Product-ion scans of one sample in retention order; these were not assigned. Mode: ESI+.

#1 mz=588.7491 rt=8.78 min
{"mz": [81.0349, 117.0898, 157.1277, 175.1185, 184.8909, 186.1238, 233.1809, 244.1769, 247.8287, 267.8531, 284.8105, 383.2625, 414.8233, 585.4758],
 "intensity": [75, 94, 49, 30, 27, 100, 44, 24, 44, 32, 26, 26, 24, 24]}

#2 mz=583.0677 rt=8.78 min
{"mz": [87.0443, 117.0893, 157.0987, 178.0767, 186.0947, 186.1157, 235.9624, 244.1737, 248.1654, 305.8695, 313.2010, 352.9554, 378.8130, 412.2873],
 "intensity": [34, 100, 34, 49, 38, 34, 33, 67, 38, 56, 40, 39, 36, 43]}

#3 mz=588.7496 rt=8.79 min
{"mz": [81.0314, 99.0820, 117.0882, 175.1362, 186.1240, 215.1458, 226.9533, 233.1751, 244.1670, 247.8305, 273.1869, 313.1985, 331.2213, 586.4915],
 "intensity": [100, 30, 99, 33, 75, 70, 37, 42, 42, 63, 46, 29, 29, 30]}

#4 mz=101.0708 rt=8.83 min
{"mz": [100.1107, 101.0708, 101.1076],
 "intensity": [16, 100, 6]}

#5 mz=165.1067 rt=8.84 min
{"mz": [83.0607, 107.0600, 123.0940, 124.0877, 125.0696, 142.8941, 147.0902, 148.0888],
 "intensity": [7, 4, 7, 100, 11, 4, 4, 24]}

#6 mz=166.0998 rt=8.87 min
{"mz": [80.9496, 85.0434, 107.0601, 109.0754, 124.0873, 125.0651, 125.0866, 125.1121, 148.0883, 166.0981],
 "intensity": [3, 3, 4, 3, 90, 5, 9, 3, 11, 100]}

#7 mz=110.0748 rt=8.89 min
{"mz": [83.0645, 95.0700, 96.9894, 97.0095],
 "intensity": [18, 14, 16, 100]}

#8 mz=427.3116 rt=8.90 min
{"mz": [90.9742, 131.8778, 144.1052, 148.0033, 207.0942, 233.0792, 258.8897, 270.0964, 277.1546, 283.1128, 287.2718, 368.0533, 425.1355, 425.2840],
 "intensity": [100, 30, 37, 29, 30, 36, 37, 34, 34, 30, 29, 32, 43, 36]}

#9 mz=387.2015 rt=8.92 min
{"mz": [184.8979, 216.9174, 218.9230, 256.1253, 296.9991, 301.8923, 318.8727, 341.1932, 342.7596, 370.1730, 385.1847, 385.2545, 385.2773, 387.2017],
 "intensity": [14, 7, 6, 6, 6, 6, 5, 10, 5, 7, 8, 26, 23, 100]}

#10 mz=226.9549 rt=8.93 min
{"mz": [80.9484, 90.9777, 117.9732, 140.9930, 158.9638, 161.9416, 161.9632, 169.0316, 171.1030, 187.1131, 200.0901, 201.0835, 211.1049, 212.0944],
 "intensity": [5, 100, 6, 4, 27, 4, 6, 6, 5, 6, 4, 7, 11, 4]}

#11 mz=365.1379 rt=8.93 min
{"mz": [82.0253, 90.9782, 147.1158, 151.0030, 152.0069, 158.9617, 184.8900, 222.9781, 226.9566, 252.8754, 257.2240, 300.0175, 339.1205, 365.1363],
 "intensity": [4, 26, 4, 4, 6, 5, 11, 6, 7, 6, 4, 4, 4, 100]}

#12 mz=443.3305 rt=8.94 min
{"mz": [97.0672, 122.0259, 128.9531, 149.0205, 184.8877, 206.1120, 226.9577, 262.8631, 304.1282, 333.1075, 399.2325, 441.2408, 441.3035, 443.3305],
 "intensity": [6, 5, 5, 5, 12, 6, 5, 5, 5, 6, 7, 10, 9, 100]}

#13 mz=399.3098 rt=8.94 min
{"mz": [85.0278, 87.9761, 90.9788, 144.0978, 147.0155, 162.8952, 162.9997, 185.8901, 246.0686, 284.8117, 351.1234, 376.9205, 397.3025, 399.3090],
 "intensity": [10, 5, 5, 4, 4, 4, 6, 5, 8, 10, 5, 5, 6, 100]}

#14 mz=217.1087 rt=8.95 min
{"mz": [80.9484, 82.9454, 90.9777, 133.0229, 150.0746, 173.0271],
 "intensity": [78, 38, 100, 46, 62, 56]}

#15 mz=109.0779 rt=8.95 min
{"mz": [108.0580, 108.0802, 108.8921, 109.0547, 109.0773, 109.0994],
 "intensity": [9, 12, 4, 4, 100, 4]}

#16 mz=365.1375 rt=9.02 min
{"mz": [89.8758, 90.9553, 90.9767, 158.9644, 169.0311, 170.0286, 196.0879, 211.0933, 226.9538, 246.9224, 298.9358, 309.1317, 363.2032, 365.1382],
 "intensity": [4, 4, 24, 11, 7, 4, 4, 4, 17, 4, 4, 4, 7, 100]}

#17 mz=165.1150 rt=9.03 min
{"mz": [82.0400, 83.0579, 97.0847, 106.0668, 107.0590, 108.0651, 118.9645, 123.0893, 124.0868, 125.0915, 132.0712, 143.0321, 148.0890, 165.1138],
 "intensity": [5, 9, 5, 4, 13, 4, 4, 10, 100, 9, 5, 4, 32, 48]}

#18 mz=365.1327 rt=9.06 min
{"mz": [90.9768, 158.9594, 162.9985, 176.0745, 182.9851, 184.8914, 226.9523, 228.9548, 230.9935, 237.1110, 243.1054, 247.0687, 322.9811, 363.1897],
 "intensity": [83, 42, 34, 33, 31, 34, 100, 35, 55, 51, 37, 30, 48, 34]}

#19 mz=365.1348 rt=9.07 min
{"mz": [90.9774, 158.9620, 161.1046, 184.8885, 193.0589, 226.9526, 285.3383, 306.1828, 307.1554, 320.8659, 321.9521, 322.7440, 363.2071, 365.1340],
 "intensity": [20, 13, 4, 8, 4, 27, 6, 4, 4, 5, 4, 5, 7, 100]}

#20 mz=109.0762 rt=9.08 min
{"mz": [83.0598, 109.0759],
 "intensity": [6, 100]}

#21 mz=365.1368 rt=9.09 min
{"mz": [90.9766, 123.0433, 158.9596, 162.0646, 171.0342, 184.8831, 225.1073, 226.9530, 231.0651, 231.9196, 297.0815, 303.9138, 340.4053, 365.1371],
 "intensity": [19, 6, 8, 7, 6, 5, 5, 25, 6, 6, 5, 6, 5, 100]}

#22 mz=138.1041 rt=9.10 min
{"mz": [137.0742, 137.1080, 138.0441, 138.1033, 138.1318],
 "intensity": [22, 71, 4, 100, 11]}

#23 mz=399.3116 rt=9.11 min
{"mz": [124.0894, 147.0181, 149.0957, 161.0143, 184.8903, 326.1276, 353.8126, 354.2379, 397.1575, 397.1737, 397.2257, 397.3069, 397.4596, 399.3096],
 "intensity": [4, 5, 4, 4, 6, 4, 7, 5, 6, 10, 7, 5, 4, 100]}

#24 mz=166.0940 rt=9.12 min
{"mz": [84.0449, 124.0866, 125.0710, 125.0894, 148.0874, 149.0843, 166.0979],
 "intensity": [5, 49, 3, 5, 3, 2, 100]}

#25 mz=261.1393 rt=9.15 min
{"mz": [90.9598, 90.9759, 91.9807, 124.0554, 126.0258, 158.9623, 188.1059, 202.1661, 203.0882, 219.0270, 238.8011, 242.1517, 258.2260],
 "intensity": [69, 62, 54, 56, 85, 54, 54, 46, 46, 69, 74, 64, 100]}

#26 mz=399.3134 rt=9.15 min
{"mz": [81.0332, 87.9794, 91.9844, 132.9882, 162.9958, 184.8896, 233.0283, 237.1126, 285.8169, 338.1038, 339.1429, 397.1767, 397.3038, 399.3091],
 "intensity": [3, 4, 4, 4, 8, 12, 4, 5, 6, 4, 5, 3, 9, 100]}

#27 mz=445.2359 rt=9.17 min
{"mz": [123.0843, 162.9990, 184.8884, 195.9696, 196.8663, 213.9835, 281.1133, 285.9079, 315.0894, 399.2243, 424.9063, 442.3044, 443.3357, 445.2379],
 "intensity": [6, 7, 7, 8, 6, 6, 9, 7, 7, 8, 6, 8, 100, 91]}

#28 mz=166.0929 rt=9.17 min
{"mz": [83.0613, 84.0451, 107.0617, 124.0866, 125.0780],
 "intensity": [5, 5, 3, 100, 8]}

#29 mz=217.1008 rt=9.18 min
{"mz": [80.9479, 90.9739, 119.0611, 121.0894, 131.0568, 132.0875, 148.9316, 148.9563, 158.9656, 171.0090],
 "intensity": [100, 66, 13, 16, 17, 27, 13, 18, 29, 17]}

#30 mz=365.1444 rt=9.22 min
{"mz": [90.9765, 96.8994, 101.0785, 113.0260, 129.9858, 158.9616, 161.0164, 163.0765, 226.9541, 249.0681, 279.1001, 293.1425, 301.1765, 363.1707],
 "intensity": [54, 26, 21, 16, 15, 100, 16, 15, 76, 17, 18, 15, 18, 21]}

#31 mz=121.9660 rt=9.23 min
{"mz": [80.0490, 81.0721, 121.9668],
 "intensity": [13, 18, 100]}

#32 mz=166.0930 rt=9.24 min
{"mz": [84.0443, 107.0596, 124.0870, 125.0816, 148.0838],
 "intensity": [6, 5, 100, 8, 7]}

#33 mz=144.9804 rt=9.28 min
{"mz": [121.9658, 123.9640, 131.9626, 144.9821],
 "intensity": [100, 3, 12, 26]}

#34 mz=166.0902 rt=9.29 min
{"mz": [81.0418, 107.0631, 124.0870, 125.0748],
 "intensity": [3, 4, 100, 14]}

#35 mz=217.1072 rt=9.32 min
{"mz": [80.9488, 90.9766, 125.0838, 135.1164, 148.0008, 148.1173, 158.9626, 161.0877, 173.9892, 174.0553, 176.1012, 190.9751, 191.1268, 217.1044],
 "intensity": [32, 14, 3, 4, 3, 3, 3, 4, 3, 4, 4, 4, 3, 100]}

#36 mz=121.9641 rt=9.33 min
{"mz": [83.0600, 95.0608, 107.0592],
 "intensity": [100, 89, 85]}

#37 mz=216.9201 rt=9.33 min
{"mz": [80.9481, 90.9776, 141.0934, 158.0596, 158.0990, 161.0117, 175.0957, 176.1194, 177.1433],
 "intensity": [100, 83, 27, 18, 24, 26, 17, 27, 14]}

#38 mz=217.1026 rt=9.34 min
{"mz": [80.9472, 90.9777, 133.0015, 135.0914, 148.0118, 148.9356, 163.1195, 172.1171, 175.0643, 190.1248, 217.1058],
 "intensity": [20, 20, 5, 4, 5, 4, 4, 5, 5, 8, 100]}

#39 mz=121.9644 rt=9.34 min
{"mz": [82.0680, 121.9657],
 "intensity": [16, 100]}

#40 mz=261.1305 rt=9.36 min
{"mz": [90.9776, 116.9721, 126.0268, 148.0063, 149.0566, 158.9561, 168.0621, 189.0857, 219.1255, 245.1110, 259.1115, 259.2825, 261.1299],
 "intensity": [8, 5, 9, 5, 5, 3, 5, 4, 4, 5, 5, 6, 100]}

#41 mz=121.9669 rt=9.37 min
{"mz": [121.0890, 121.9667, 122.0699, 122.0969],
 "intensity": [11, 100, 18, 55]}

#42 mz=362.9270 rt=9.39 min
{"mz": [80.9486, 90.9791, 147.0137, 155.0714, 158.9646, 159.9652, 186.8863, 226.9510, 227.0359, 234.9866, 310.7817, 319.1579, 361.1526, 361.2358],
 "intensity": [9, 60, 9, 8, 59, 9, 9, 100, 9, 10, 10, 10, 20, 16]}

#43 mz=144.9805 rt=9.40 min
{"mz": [85.0381, 121.9669, 122.9713, 123.9669, 131.9624, 144.9824],
 "intensity": [3, 100, 4, 3, 11, 27]}

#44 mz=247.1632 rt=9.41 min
{"mz": [124.0358, 124.0870, 125.0919, 135.0925, 148.0867, 191.0739, 191.1252, 201.1120, 206.1490, 212.8737, 247.1666],
 "intensity": [3, 100, 11, 3, 11, 3, 4, 3, 4, 5, 8]}

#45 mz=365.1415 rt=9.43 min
{"mz": [82.9381, 90.9762, 145.0340, 158.9633, 184.8887, 193.0892, 195.1015, 225.1056, 226.9520, 230.9853, 305.1466, 318.2931, 321.1690, 363.1727],
 "intensity": [17, 90, 22, 60, 16, 15, 12, 14, 100, 13, 17, 13, 14, 33]}

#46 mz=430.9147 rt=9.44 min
{"mz": [90.9778, 100.1114, 147.0032, 148.0123, 226.9537, 249.1180, 252.8738, 261.0071, 266.0716, 358.9556, 428.2072, 428.3144, 429.2778, 429.3737],
 "intensity": [18, 6, 6, 7, 100, 7, 9, 6, 6, 5, 6, 18, 37, 9]}

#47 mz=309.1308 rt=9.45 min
{"mz": [80.9483, 123.0428, 158.0956, 162.9987, 181.0433, 184.8929, 195.9698, 241.9939, 244.0964, 251.0893, 263.0021, 268.9981, 307.1740, 309.1344],
 "intensity": [17, 10, 9, 7, 7, 9, 7, 7, 12, 8, 12, 8, 8, 100]}

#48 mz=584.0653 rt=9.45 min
{"mz": [184.8895, 195.9737, 213.9806, 263.9550, 281.0177, 317.8740, 337.1098, 467.9292, 494.8973, 515.2640, 581.2730, 582.3330, 582.3746, 582.5552],
 "intensity": [50, 39, 36, 36, 34, 42, 36, 41, 35, 30, 31, 50, 100, 41]}

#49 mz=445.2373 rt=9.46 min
{"mz": [90.9776, 101.0662, 139.0723, 175.0369, 190.0245, 195.9708, 255.1148, 264.0402, 399.2319, 443.1542, 443.2183, 443.2981, 443.3328, 445.2404],
 "intensity": [15, 8, 9, 9, 6, 14, 10, 7, 14, 7, 22, 17, 70, 100]}

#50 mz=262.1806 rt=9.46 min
{"mz": [90.9756, 126.0289, 134.0906, 158.9598, 164.0455, 168.0701, 179.1167, 190.0904, 204.0778, 217.2041, 219.0204, 221.1707, 222.9788, 262.1781],
 "intensity": [100, 48, 22, 26, 23, 28, 24, 29, 31, 24, 23, 30, 27, 97]}

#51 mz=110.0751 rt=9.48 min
{"mz": [88.0065, 97.0095],
 "intensity": [100, 93]}

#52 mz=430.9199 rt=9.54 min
{"mz": [87.9773, 90.9774, 158.9629, 165.0923, 190.8976, 191.9016, 226.9518, 298.9851, 306.1656, 317.9753, 386.9762, 428.3119, 429.2112, 429.2862],
 "intensity": [8, 18, 14, 13, 7, 6, 100, 9, 8, 9, 7, 10, 18, 59]}

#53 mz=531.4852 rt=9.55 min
{"mz": [90.9744, 158.9657, 178.1476, 184.8865, 189.0497, 190.0245, 226.9531, 227.9583, 231.1341, 263.9553, 436.9473, 475.2010, 529.2762, 531.4863],
 "intensity": [22, 35, 9, 14, 9, 14, 100, 21, 9, 11, 13, 9, 10, 70]}

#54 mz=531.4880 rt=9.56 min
{"mz": [158.9650, 191.0151, 208.8833, 226.9506, 227.9518, 239.0000, 254.1280, 279.9345, 361.9917, 416.9932, 417.2629, 529.3423, 529.3686, 531.4879],
 "intensity": [14, 7, 4, 37, 5, 4, 6, 5, 4, 5, 5, 6, 6, 100]}

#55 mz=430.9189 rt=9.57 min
{"mz": [87.9773, 90.9771, 117.0931, 158.9613, 159.9665, 226.9520, 246.0537, 343.2466, 414.1109, 428.3063, 429.2159, 429.2771, 429.3206, 429.3510],
 "intensity": [10, 40, 8, 49, 9, 100, 11, 8, 9, 62, 11, 28, 17, 12]}

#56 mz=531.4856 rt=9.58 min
{"mz": [87.0449, 90.9760, 112.0755, 158.9648, 170.0324, 190.0235, 191.0174, 226.9520, 233.0247, 315.9705, 362.9218, 511.0370, 529.3646, 531.4881],
 "intensity": [1, 3, 1, 5, 2, 2, 2, 16, 2, 2, 2, 1, 3, 100]}

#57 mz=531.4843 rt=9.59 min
{"mz": [90.9765, 158.9651, 184.8905, 195.9763, 201.0189, 216.9283, 226.9508, 263.9675, 298.0568, 482.9467, 507.3633, 529.3922, 529.4534, 531.4857],
 "intensity": [5, 3, 2, 2, 1, 2, 11, 2, 1, 1, 1, 2, 1, 100]}

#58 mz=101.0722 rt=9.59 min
{"mz": [82.0655, 83.0842, 101.0708],
 "intensity": [2, 8, 100]}

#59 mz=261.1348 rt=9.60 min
{"mz": [87.0453, 90.9728, 124.0885, 126.0263, 132.9826, 164.0823, 191.0200, 191.8916, 192.0169, 193.1335, 219.1427, 238.1526, 245.1484, 259.1190],
 "intensity": [33, 65, 30, 100, 40, 32, 30, 30, 31, 41, 37, 41, 35, 37]}

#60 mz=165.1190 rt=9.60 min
{"mz": [107.0611, 123.0933, 124.0873, 125.0907, 148.0873, 149.0688, 163.1207],
 "intensity": [7, 7, 100, 7, 5, 3, 4]}

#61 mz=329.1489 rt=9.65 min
{"mz": [90.9776, 105.0053, 111.0726, 158.9362, 158.9626, 167.0779, 174.0195, 180.9169, 193.0612, 197.0665, 203.0501, 207.1265, 283.1499, 305.0024],
 "intensity": [65, 42, 29, 26, 100, 30, 41, 27, 30, 29, 26, 52, 77, 29]}

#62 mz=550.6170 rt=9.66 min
{"mz": [158.9670, 189.1192, 216.9248, 245.9799, 298.3488, 332.1180, 337.1043, 345.2513, 355.1912, 427.2821, 506.9718, 546.3605, 547.3755, 548.3243],
 "intensity": [65, 49, 54, 46, 100, 50, 65, 50, 44, 44, 53, 49, 49, 57]}

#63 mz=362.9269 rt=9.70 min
{"mz": [80.9486, 90.9788, 105.0069, 149.0258, 158.9645, 162.0140, 165.0100, 177.0542, 222.9807, 226.9537, 241.9996, 242.1296, 361.1490, 361.1968],
 "intensity": [18, 93, 11, 14, 67, 11, 12, 12, 12, 100, 12, 14, 35, 21]}

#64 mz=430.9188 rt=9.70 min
{"mz": [90.9757, 122.0192, 158.9664, 218.9208, 226.9513, 261.0608, 311.2831, 363.2025, 428.2481, 428.3109, 429.0786, 429.2048, 429.2914, 429.3039],
 "intensity": [32, 10, 29, 10, 100, 9, 9, 9, 12, 22, 10, 10, 57, 62]}

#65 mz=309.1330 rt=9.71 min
{"mz": [80.9489, 90.9806, 152.9608, 172.9750, 173.0179, 183.0790, 195.9733, 209.0767, 213.9816, 221.1161, 237.1666, 247.1338, 270.2820, 309.1308],
 "intensity": [15, 6, 5, 9, 5, 8, 10, 5, 6, 7, 6, 7, 12, 100]}

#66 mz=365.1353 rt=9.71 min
{"mz": [81.0679, 90.9774, 136.0739, 158.9623, 159.9651, 219.0888, 226.9510, 252.8825, 277.1583, 303.0512, 345.3435, 363.1435, 363.2178, 365.1364],
 "intensity": [5, 47, 7, 22, 6, 6, 28, 7, 5, 5, 6, 6, 15, 100]}

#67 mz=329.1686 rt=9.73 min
{"mz": [90.9772, 123.0407, 124.0852, 141.0967, 149.0611, 177.1281, 208.1260, 240.0936, 242.0995, 255.1302, 256.1324, 283.1318, 295.1954, 327.1796],
 "intensity": [100, 27, 39, 39, 44, 26, 29, 31, 27, 48, 24, 43, 26, 36]}

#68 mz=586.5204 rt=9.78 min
{"mz": [184.8905, 195.9698, 211.1037, 226.9514, 255.0551, 255.9302, 494.8929, 497.9931, 565.4012, 583.3220, 583.3923, 583.8934, 584.3927, 586.5251],
 "intensity": [22, 59, 26, 28, 25, 24, 61, 22, 39, 23, 45, 68, 31, 100]}

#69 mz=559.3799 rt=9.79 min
{"mz": [90.9734, 183.1809, 226.9522, 263.9572, 276.0308, 301.1433, 431.8370, 457.2802, 496.9558, 515.3239, 536.3655, 556.4079, 557.3594, 559.3792],
 "intensity": [9, 11, 7, 8, 8, 7, 7, 9, 7, 12, 7, 7, 7, 100]}

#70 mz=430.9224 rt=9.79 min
{"mz": [90.9782, 97.0687, 131.0029, 158.9645, 162.9964, 226.9510, 258.0160, 294.9400, 298.9936, 363.0042, 428.3059, 428.9913, 429.2841, 429.3188],
 "intensity": [9, 5, 5, 15, 4, 100, 4, 8, 4, 7, 13, 4, 52, 17]}

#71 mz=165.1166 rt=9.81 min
{"mz": [84.0467, 124.0870, 125.0759, 148.0892, 149.0796, 165.1126],
 "intensity": [8, 100, 9, 6, 3, 42]}

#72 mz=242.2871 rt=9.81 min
{"mz": [107.9670, 152.9637, 162.1046, 173.9809, 184.8833, 186.0907, 200.1140, 214.0932, 219.0305, 242.2848],
 "intensity": [17, 5, 7, 7, 6, 5, 11, 8, 5, 100]}

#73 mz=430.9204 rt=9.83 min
{"mz": [90.9776, 158.9637, 168.0400, 169.0347, 190.0195, 226.9514, 286.9825, 345.9050, 374.9818, 391.1998, 428.3047, 428.3625, 429.2069, 429.2866],
 "intensity": [25, 21, 6, 6, 6, 100, 6, 7, 5, 5, 22, 5, 6, 48]}

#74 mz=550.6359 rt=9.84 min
{"mz": [80.9501, 107.9663, 123.0814, 226.9492, 243.9480, 283.1057, 295.1749, 298.3540, 299.3544, 306.0027, 317.9857, 517.6271, 542.1227, 548.4755],
 "intensity": [64, 44, 49, 100, 46, 59, 47, 44, 51, 63, 44, 56, 63, 46]}

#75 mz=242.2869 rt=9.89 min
{"mz": [90.9789, 106.9515, 107.9677, 114.1367, 141.0387, 152.9697, 162.1019, 164.0465, 182.0471, 182.1548, 189.0925, 195.9664, 203.1293, 242.2843],
 "intensity": [15, 7, 6, 7, 5, 11, 5, 10, 8, 8, 6, 15, 11, 100]}

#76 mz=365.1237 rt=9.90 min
{"mz": [90.9757, 100.1127, 158.9654, 178.1014, 209.0764, 213.9801, 220.1001, 221.0701, 226.9498, 243.0992, 259.0066, 277.9129, 331.9848, 347.1427],
 "intensity": [45, 13, 85, 13, 11, 12, 15, 11, 100, 16, 11, 12, 11, 16]}

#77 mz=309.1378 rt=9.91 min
{"mz": [90.9769, 151.0097, 151.0768, 151.0955, 152.9714, 158.0346, 168.0401, 175.0608, 184.8901, 195.1069, 195.9543, 263.9552, 294.0242, 307.1530],
 "intensity": [100, 40, 39, 47, 46, 51, 46, 37, 49, 63, 53, 40, 42, 44]}

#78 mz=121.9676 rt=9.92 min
{"mz": [80.0511, 82.0639, 83.0606, 121.9673],
 "intensity": [7, 5, 7, 100]}

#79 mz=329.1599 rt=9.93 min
{"mz": [90.9788, 124.0884, 148.0083, 158.9664, 183.0677, 191.9333, 197.0742, 207.1216, 224.0969, 244.0754, 283.1465, 327.1554, 327.1864, 329.1588],
 "intensity": [38, 7, 10, 18, 11, 6, 9, 7, 6, 7, 7, 7, 11, 100]}

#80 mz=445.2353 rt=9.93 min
{"mz": [90.9780, 135.0079, 168.0343, 213.9919, 261.9928, 263.9589, 309.2064, 331.9432, 399.2355, 442.2926, 443.2219, 443.2770, 443.3354, 445.2394],
 "intensity": [8, 8, 5, 7, 8, 8, 8, 7, 17, 7, 7, 7, 67, 100]}

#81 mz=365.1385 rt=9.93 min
{"mz": [90.9766, 158.9653, 179.1096, 195.0394, 226.9512, 266.1488, 275.1097, 278.1946, 295.9019, 299.1546, 305.1438, 309.1708, 363.1848, 365.1382],
 "intensity": [56, 42, 4, 5, 47, 5, 5, 5, 5, 5, 6, 5, 8, 100]}

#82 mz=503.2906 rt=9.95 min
{"mz": [101.0727, 139.0558, 158.9258, 162.9957, 169.0365, 233.0281, 293.9216, 312.9648, 349.0045, 457.2881, 457.3252, 484.9849, 500.2602, 500.9623],
 "intensity": [81, 44, 61, 79, 47, 47, 60, 56, 56, 100, 49, 47, 54, 51]}

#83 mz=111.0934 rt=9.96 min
{"mz": [110.0539, 110.0724, 111.0475, 111.0912],
 "intensity": [6, 31, 8, 100]}

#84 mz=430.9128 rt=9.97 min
{"mz": [90.9765, 158.9634, 169.0365, 226.9518, 227.9632, 269.9732, 293.9584, 307.1161, 348.9480, 361.1823, 362.9246, 428.2424, 428.3093, 429.2910],
 "intensity": [48, 34, 8, 100, 9, 8, 9, 10, 9, 15, 12, 8, 20, 56]}

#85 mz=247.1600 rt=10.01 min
{"mz": [107.0456, 109.0750, 124.0283, 124.0873, 125.0897, 147.0133, 148.0901, 161.0724, 165.1139, 174.1146, 206.1418],
 "intensity": [4, 3, 4, 100, 13, 4, 7, 4, 8, 5, 8]}

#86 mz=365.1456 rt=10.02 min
{"mz": [90.9761, 91.9784, 108.0879, 123.0418, 125.0180, 151.0121, 158.9628, 161.0213, 226.9119, 226.9449, 233.1176, 295.0593, 322.1181, 335.1051],
 "intensity": [73, 15, 15, 15, 16, 15, 100, 27, 15, 56, 15, 15, 15, 15]}

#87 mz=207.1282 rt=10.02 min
{"mz": [133.1035, 136.9833, 148.0853, 150.0671, 161.1049, 163.0810, 164.1165, 165.0801, 165.1154, 166.1018, 168.0795, 190.0594, 190.0945, 207.1252],
 "intensity": [12, 7, 17, 9, 8, 9, 11, 17, 50, 22, 9, 8, 8, 100]}

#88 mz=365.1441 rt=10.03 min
{"mz": [80.9460, 87.9757, 90.9772, 158.9677, 170.0285, 198.0878, 200.1110, 205.0409, 226.9518, 291.1234, 305.1293, 320.1884, 363.1753, 363.2571],
 "intensity": [19, 15, 100, 61, 23, 16, 15, 19, 79, 16, 22, 26, 44, 16]}

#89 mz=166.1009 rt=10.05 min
{"mz": [84.0462, 124.0867, 125.0848, 148.0849, 166.0974],
 "intensity": [3, 74, 9, 3, 100]}

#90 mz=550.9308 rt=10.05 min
{"mz": [158.9616, 185.0067, 203.0394, 215.9661, 226.9551, 298.3550, 366.0064, 368.3130, 479.9590, 506.3859, 545.3683, 549.2707, 549.3182, 549.4233],
 "intensity": [90, 55, 71, 59, 71, 78, 71, 100, 57, 57, 67, 88, 71, 63]}

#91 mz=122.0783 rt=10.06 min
{"mz": [107.0695],
 "intensity": [100]}

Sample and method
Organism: Homo sapiens
Mass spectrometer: impact
Clinical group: healthy
Material: feces
Method: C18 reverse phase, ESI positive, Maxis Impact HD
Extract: ethanol-water (9:1)
Time: day 2
Dataset: Malawi Legume Study
Keywords: Stool, metabolomics
Accession: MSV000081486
